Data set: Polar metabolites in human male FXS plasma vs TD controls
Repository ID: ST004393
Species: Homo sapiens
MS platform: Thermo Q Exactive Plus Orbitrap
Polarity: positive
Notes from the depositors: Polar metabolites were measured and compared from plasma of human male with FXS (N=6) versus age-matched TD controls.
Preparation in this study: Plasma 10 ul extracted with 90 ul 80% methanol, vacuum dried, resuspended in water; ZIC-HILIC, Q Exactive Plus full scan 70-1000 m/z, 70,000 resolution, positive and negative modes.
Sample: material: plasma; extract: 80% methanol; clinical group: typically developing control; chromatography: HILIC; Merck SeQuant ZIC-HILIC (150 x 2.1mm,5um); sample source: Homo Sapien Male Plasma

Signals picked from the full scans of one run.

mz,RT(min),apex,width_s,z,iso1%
222.116,10.92,1.4e5,13,-,-
141.121,10.92,4.9e4,9,-,-
147.076,10.94,1.0e5,35,-,-
180.087,10.94,5.3e4,12,-,-
166.086,10.97,7.0e4,29,-,-
193.097,10.97,4.9e4,10,-,-
316.190,10.99,8.0e4,23,-,-
118.090,10.99,7.1e4,45,-,-
720.865,11.02,1.4e5,10,-,-
119.085,11.02,8.3e4,26,-,-
74.099,11.04,4.4e4,16,-,-
274.092,11.06,1.3e5,36,-,-
256.030,11.06,1.1e5,14,-,-
297.056,11.06,6.8e4,17,-,-
118.123,11.06,5.1e4,32,-,-
94.065,11.06,4.8e4,25,-,-
236.998,11.09,1.2e5,14,-,-
657.234,11.09,1.1e5,43,-,-
164.128,11.09,6.9e4,19,-,-
155.154,11.09,6.5e4,110,-,-
292.102,11.09,6.5e4,27,-,-
105.106,11.11,7.3e4,30,-,-
124.041,11.18,1.5e5,20,-,-
739.941,11.18,7.7e4,14,-,-
208.144,11.18,7.3e4,171,-,-
222.112,11.18,5.5e4,12,-,-
158.165,11.18,5.3e4,9,-,-
173.092,11.21,4.9e4,20,-,-
203.006,11.23,7.1e4,113,-,-
112.076,11.23,5.6e4,43,-,-
311.945,11.26,5.1e4,16,-,-
164.118,11.28,7.8e4,40,-,-
107.061,11.28,6.7e4,39,-,-
131.162,11.28,6.4e4,26,-,-
126.091,11.28,5.1e4,25,-,-
193.133,11.30,6.4e4,90,-,-
182.165,11.30,6.2e4,91,-,-
156.138,11.30,4.3e4,12,-,-
119.086,11.33,9.9e4,30,-,-
471.006,11.33,5.6e4,17,-,-
161.096,11.33,5.2e4,36,-,-
154.086,11.35,7.6e4,32,-,-
199.108,11.35,7.4e4,69,-,-
79.042,11.35,6.8e4,107,-,-
142.105,11.35,5.3e4,17,-,-
119.060,11.35,5.0e4,26,-,-
192.113,11.35,4.8e4,16,-,-
153.066,11.38,7.0e4,68,-,-
182.129,11.38,6.7e4,52,-,-
137.984,11.38,5.4e4,20,-,-
71.069,11.38,4.9e4,14,-,-
759.939,11.40,7.4e4,14,-,-
160.181,11.40,6.3e4,19,-,-
298.197,11.43,1.5e5,51,-,-
177.061,11.43,1.2e5,17,-,-
231.181,11.43,6.6e4,39,-,-
140.069,11.43,5.4e4,17,-,-
211.108,11.43,5.4e4,41,-,-
225.144,11.43,4.7e4,16,-,-
191.139,11.45,4.5e5,17,-,-
118.091,11.45,8.1e4,59,-,-
101.071,11.45,6.1e4,95,-,-
179.154,11.45,4.9e4,30,-,-
312.212,11.47,1.9e5,133,-,-
177.087,11.47,1.7e5,19,-,-
105.106,11.47,8.6e4,55,-,-
196.093,11.47,8.2e4,13,-,-
165.113,11.47,5.3e4,17,-,-
304.186,11.47,5.0e4,12,-,-
247.106,11.50,6.1e4,45,-,-
166.064,11.50,5.7e4,39,-,-
89.073,11.50,5.5e4,19,-,-
316.190,11.50,5.3e4,13,-,-
114.078,11.52,5.5e4,32,-,-
128.107,11.55,5.5e4,12,-,-
88.078,11.57,8.0e4,39,-,-
129.139,11.59,6.4e4,26,-,-
176.139,11.59,5.9e4,64,-,-
107.061,11.59,5.8e4,56,-,-
239.160,11.59,5.5e4,25,-,-
292.186,11.62,5.8e4,27,-,-
159.076,11.62,5.2e4,38,-,-
189.134,11.67,2.0e5,23,-,-
142.948,11.67,6.6e4,84,-,-
230.140,11.67,5.2e4,54,-,-
759.800,11.69,8.0e4,9,-,-
317.056,11.69,6.1e4,20,-,-
122.006,11.69,5.8e4,48,-,-
218.984,11.71,6.4e4,75,-,-
140.070,11.74,4.9e4,19,-,-
114.128,11.74,4.7e4,17,-,-
966.553,11.76,1.4e5,10,-,-
183.113,11.76,6.6e4,41,-,-
206.025,11.76,6.2e4,13,-,-
357.249,11.76,5.4e4,16,-,-
194.092,11.76,4.1e4,12,-,-
282.202,11.79,1.5e5,129,-,-
88.078,11.79,9.9e4,9,-,-
126.091,11.79,5.3e4,13,-,-
119.060,11.79,5.0e4,29,-,-
123.092,11.84,5.3e4,41,-,-
156.042,11.88,2.0e5,61,-,-
908.889,11.88,1.2e5,6,-,-
220.925,11.88,9.9e4,90,-,-
780.882,11.88,8.2e4,10,-,-
167.154,11.88,5.1e4,38,-,-
966.440,11.91,1.4e5,13,-,-
166.046,11.91,5.9e4,56,-,-
131.082,11.91,5.9e4,32,-,-
144.102,11.93,8.5e4,107,-,-
159.076,11.93,6.0e4,48,-,-
142.134,11.93,5.1e4,16,-,-
119.085,11.98,9.0e4,14,-,-
118.090,11.98,7.2e4,46,-,-
124.041,12.00,1.6e5,26,-,-
239.106,12.00,1.2e5,22,-,-
979.830,12.00,8.3e4,20,-,-
120.091,12.00,4.6e4,16,-,-
780.939,12.03,9.5e4,16,-,-
293.098,12.03,5.1e4,25,-,-
137.984,12.05,5.7e4,49,-,-
979.942,12.08,5.6e4,17,-,-
959.214,12.12,8.1e4,20,-,-
182.129,12.12,4.3e4,13,-,-
959.271,12.15,1.0e5,20,-,-
96.958,12.15,5.3e4,19,-,-
96.064,12.15,4.1e4,9,-,-
168.065,12.15,4.1e4,17,-,-
124.041,12.17,1.3e5,32,-,-
166.064,12.17,5.8e4,46,-,-
351.937,12.17,5.6e4,29,-,-
779.322,12.20,1.5e5,13,-,-
176.118,12.20,6.0e4,12,-,-
119.086,12.22,9.0e4,29,-,-
212.212,12.22,7.1e4,110,-,-
375.937,12.22,6.6e4,75,-,-
129.055,12.22,4.7e4,7,-,-
966.385,12.25,1.6e5,25,-,-
959.436,12.25,1.6e5,23,-,-
959.381,12.27,1.2e5,49,-,-
959.325,12.27,9.4e4,9,-,-
165.113,12.27,4.8e4,12,-,-
105.045,12.29,5.8e4,10,-,-
966.661,12.32,6.6e4,13,-,-
114.128,12.32,5.3e4,25,-,-
803.162,12.34,1.1e5,13,-,-
103.123,12.34,5.3e4,14,-,-
126.091,12.34,4.8e4,12,-,-
256.983,12.37,5.9e4,23,-,-
160.076,12.39,1.1e5,49,-,-
720.995,12.39,6.8e4,16,-,-
915.575,12.41,1.1e5,10,-,-
142.123,12.41,5.4e4,17,-,-
966.606,12.44,1.9e5,13,-,-
138.055,12.44,7.3e4,103,-,-
915.629,12.46,9.8e4,16,-,-
126.103,12.49,3.4e5,27,-,-
250.051,12.49,2.5e5,14,-,-
209.074,12.49,7.9e4,19,-,-
140.070,12.49,7.2e4,90,-,-
147.076,12.49,7.2e4,75,-,-
267.112,12.49,5.5e4,12,-,-
161.096,12.49,5.4e4,25,-,-
191.102,12.51,3.3e5,19,-,-
191.077,12.51,2.9e5,22,-,-
226.086,12.51,1.1e5,23,-,-
210.108,12.51,1.0e5,23,-,-
255.155,12.51,8.7e4,182,-,-
365.105,12.51,6.3e4,12,-,-
316.189,12.51,5.9e4,12,-,-
156.149,12.51,5.8e4,135,-,-
140.082,12.51,5.5e4,94,-,-
114.078,12.51,4.5e4,32,-,-
136.106,12.53,1.6e5,19,-,-
169.094,12.53,1.0e5,16,-,-
129.139,12.53,7.2e4,85,-,-
199.108,12.53,5.8e4,36,-,-
89.073,12.53,5.5e4,56,-,-
112.112,12.53,5.4e4,19,-,-
231.181,12.53,5.2e4,16,-,-
137.071,12.56,2.3e5,45,-,-
153.133,12.56,2.3e5,16,-,-
363.046,12.56,1.0e5,22,-,-
358.200,12.56,4.8e4,9,-,-
191.186,12.58,1.6e5,122,-,-
959.437,12.58,1.3e5,14,-,-
89.098,12.58,8.8e4,16,-,-
118.091,12.58,7.0e4,29,-,-
231.069,12.58,5.9e4,10,-,-
153.066,12.58,5.9e4,45,-,-
91.095,12.58,5.0e4,12,-,-
250.176,12.61,7.6e4,103,-,-
82.066,12.61,6.7e4,17,-,-
259.190,12.61,5.3e4,93,-,-
156.138,12.61,4.8e4,17,-,-
959.325,12.63,1.3e5,16,-,-
225.144,12.63,5.4e4,13,-,-
166.064,12.66,5.1e4,17,-,-
165.113,12.66,4.6e4,20,-,-
221.017,12.68,4.7e4,16,-,-
120.081,12.70,6.2e4,22,-,-
173.128,12.73,7.2e4,30,-,-
869.947,12.73,6.7e4,7,-,-
118.091,12.75,6.1e4,13,-,-
915.841,12.78,1.1e5,17,-,-
105.045,12.78,5.2e4,16,-,-
101.060,12.78,4.8e4,20,-,-
959.380,12.80,1.5e5,19,-,-
959.550,12.80,1.3e5,19,-,-
959.271,12.80,9.5e4,19,-,-
159.076,12.80,5.1e4,12,-,-
239.160,12.80,4.1e4,16,-,-
966.494,12.87,1.5e5,29,-,-
118.090,12.87,7.1e4,38,-,-
89.060,12.87,5.4e4,7,-,-
74.099,12.87,5.3e4,26,-,-
119.086,12.90,9.5e4,22,-,-
160.181,12.90,7.3e4,85,-,-
965.603,12.90,5.7e4,12,-,-
959.493,12.92,1.4e5,14,-,-
96.958,12.92,5.2e4,9,-,-
230.140,12.92,4.8e4,26,-,-
222.116,12.94,6.2e4,12,-,-
417.376,12.94,5.3e4,10,-,-
966.774,12.97,9.5e4,9,-,-
175.129,12.97,7.5e4,20,-,-
79.042,12.97,5.7e4,126,-,-
173.128,12.97,4.8e4,68,-,-
126.103,12.99,3.1e5,27,-,-
175.111,12.99,1.6e5,13,-,-
238.114,12.99,7.7e4,17,-,-
391.052,12.99,4.8e4,17,-,-
197.101,13.02,2.5e5,20,-,-
966.606,13.02,1.6e5,14,-,-
915.520,13.02,1.6e5,10,-,-
966.385,13.02,1.2e5,14,-,-
180.135,13.02,6.4e4,16,-,-
138.066,13.02,5.7e4,119,-,-
218.984,13.02,5.6e4,152,-,-
176.116,13.04,3.9e5,22,-,-
158.092,13.04,3.3e5,23,-,-
219.109,13.04,2.4e5,20,-,-
146.165,13.04,1.8e5,122,-,-
219.083,13.04,1.1e5,19,-,-
157.108,13.04,7.2e4,25,-,-
179.154,13.04,6.4e4,26,-,-
116.126,13.04,4.8e4,46,-,-
130.097,13.07,4.7e5,22,-,-
239.106,13.07,9.6e4,19,-,-
175.111,13.09,1.7e5,20,-,-
124.041,13.09,1.5e5,39,-,-
386.206,13.09,9.1e4,25,-,-
254.092,13.09,5.8e4,19,-,-
178.134,13.11,4.4e4,39,-,-
127.039,13.14,5.8e4,48,-,-
292.186,13.16,1.4e5,88,-,-
131.129,13.16,8.7e4,20,-,-
229.166,13.19,8.4e4,26,-,-
144.102,13.19,6.8e4,81,-,-
168.138,13.19,3.8e4,14,-,-
119.085,13.21,8.5e4,13,-,-
120.081,13.21,4.9e4,42,-,-
310.114,13.21,4.7e4,41,-,-
140.082,13.21,4.7e4,22,-,-
89.060,13.21,4.3e4,38,-,-
269.211,13.23,3.9e4,9,-,-
186.076,13.23,3.4e4,7,-,-
74.099,13.26,4.5e4,14,-,-
141.121,13.26,4.0e4,30,-,-
202.107,13.26,3.9e4,16,-,-
959.323,13.28,7.5e4,14,-,-
165.113,13.28,4.1e4,25,-,-
123.092,13.31,5.1e4,84,-,-
293.098,13.31,5.1e4,16,-,-
112.095,13.31,4.7e4,17,-,-
134.118,13.31,3.7e4,16,-,-
959.269,13.33,5.6e4,22,-,-
105.045,13.33,4.6e4,33,-,-
180.044,13.33,4.4e4,32,-,-
167.118,13.33,4.0e4,12,-,-
143.048,13.33,3.6e4,13,-,-
222.116,13.35,8.4e4,54,-,-
140.070,13.35,5.4e4,13,-,-
128.090,13.35,4.5e4,19,-,-
165.068,13.35,3.7e4,6,-,-
182.081,13.35,3.5e4,10,-,-
165.102,13.38,5.5e4,70,-,-
230.140,13.38,5.5e4,59,-,-
239.149,13.38,5.2e4,58,-,-
156.102,13.38,3.4e4,12,-,-
152.057,13.38,3.3e4,12,-,-
278.995,13.40,4.6e4,39,-,-
166.064,13.43,6.5e4,61,-,-
225.144,13.45,5.1e4,103,-,-
136.097,13.45,4.8e4,17,-,-
177.102,13.45,4.6e4,29,-,-
358.218,13.45,4.2e4,38,-,-
195.134,13.45,4.2e4,14,-,-
211.108,13.45,3.7e4,14,-,-
204.087,13.48,5.1e4,46,-,-
210.112,13.48,3.9e4,10,-,-
197.092,13.48,3.3e4,14,-,-
101.116,13.50,4.0e4,16,-,-
174.001,13.52,3.7e4,16,-,-
119.086,13.55,9.2e4,20,-,-
187.144,13.55,4.2e4,28,-,-
122.086,13.55,3.8e4,12,-,-
126.103,13.57,3.0e5,17,-,-
97.040,13.57,4.1e4,17,-,-
168.065,13.60,4.1e4,16,-,-
101.060,13.62,4.6e4,51,-,-
126.102,13.64,2.6e5,6,-,-
278.903,13.64,5.3e4,88,-,-
188.092,13.64,4.3e4,16,-,-
82.066,13.64,3.5e4,29,-,-
203.006,13.67,6.0e4,91,-,-
129.139,13.67,5.3e4,101,-,-
127.050,13.67,4.2e4,35,-,-
122.077,13.67,4.1e4,23,-,-
154.097,13.67,3.4e4,12,-,-
151.061,13.69,4.3e4,22,-,-
233.967,13.69,4.2e4,49,-,-
120.066,13.69,4.2e4,17,-,-
202.107,13.69,3.7e4,7,-,-
172.112,13.69,3.5e4,14,-,-
966.606,13.72,7.0e4,32,-,-
156.991,13.72,5.1e4,110,-,-
272.185,13.72,4.6e4,38,-,-
112.095,13.72,4.4e4,14,-,-
206.025,13.74,6.9e4,39,-,-
100.051,13.74,4.5e4,39,-,-
167.118,13.74,4.1e4,36,-,-
122.096,13.74,3.6e4,30,-,-
199.108,13.77,5.3e4,130,-,-
180.087,13.77,5.1e4,54,-,-
114.078,13.77,4.1e4,46,-,-
192.138,13.77,4.1e4,14,-,-
126.103,13.79,3.4e5,25,-,-
182.092,13.81,4.3e4,29,-,-
168.113,13.81,4.2e4,28,-,-
128.107,13.84,5.1e4,48,-,-
142.134,13.84,3.6e4,19,-,-
150.112,13.84,3.6e4,12,-,-
124.041,13.86,1.5e5,77,-,-
966.439,13.86,1.1e5,9,-,-
959.269,13.86,9.2e4,10,-,-
119.085,13.86,8.4e4,9,-,-
136.097,13.86,4.1e4,10,-,-
274.092,13.89,5.1e4,64,-,-
155.982,13.89,4.6e4,14,-,-
195.134,13.91,3.5e4,25,-,-
959.549,13.93,9.9e4,29,-,-
148.108,13.93,5.0e4,58,-,-
189.160,13.93,4.8e4,20,-,-
198.124,13.93,4.6e4,32,-,-
118.089,13.96,1.4e5,7,-,-
122.085,13.96,8.1e4,30,-,-
316.190,13.96,5.5e4,97,-,-
96.064,13.96,4.5e4,43,-,-
120.091,13.96,4.3e4,9,-,-
966.495,13.98,1.1e5,17,-,-
915.680,14.01,9.9e4,14,-,-
118.083,14.01,4.7e4,14,-,-
959.212,14.03,1.3e5,12,-,-
908.782,14.03,9.9e4,19,-,-
120.081,14.03,4.7e4,6,-,-
119.086,14.06,9.9e4,17,-,-
915.789,14.06,6.2e4,10,-,-
138.091,14.06,4.4e4,17,-,-
94.065,14.08,5.8e4,67,-,-
157.028,14.08,4.0e4,16,-,-
915.574,14.10,8.8e4,42,-,-
156.149,14.10,7.8e4,83,-,-
105.106,14.10,7.0e4,38,-,-
126.091,14.10,5.7e4,91,-,-
183.113,14.10,5.6e4,84,-,-
148.116,14.10,4.2e4,9,-,-
118.091,14.15,6.4e4,35,-,-
915.892,14.15,5.8e4,9,-,-
173.128,14.15,4.9e4,13,-,-
134.117,14.15,4.5e4,97,-,-
193.122,14.18,3.9e4,16,-,-
959.436,14.20,1.9e5,13,-,-
966.438,14.22,9.4e4,14,-,-
96.958,14.22,6.2e4,125,-,-
475.956,14.22,5.1e4,67,-,-
237.163,14.22,4.0e4,17,-,-
126.103,14.25,3.0e5,23,-,-
966.717,14.25,1.1e5,30,-,-
966.607,14.25,1.0e5,13,-,-
148.108,14.25,5.0e4,16,-,-
959.269,14.27,9.7e4,12,-,-
657.234,14.27,5.7e4,23,-,-
152.082,14.27,4.1e4,14,-,-
250.176,14.30,5.6e4,71,-,-
230.140,14.30,4.8e4,41,-,-
915.470,14.30,4.8e4,23,-,-
278.995,14.30,4.3e4,9,-,-
97.040,14.30,4.1e4,61,-,-
118.090,14.32,6.4e4,51,-,-
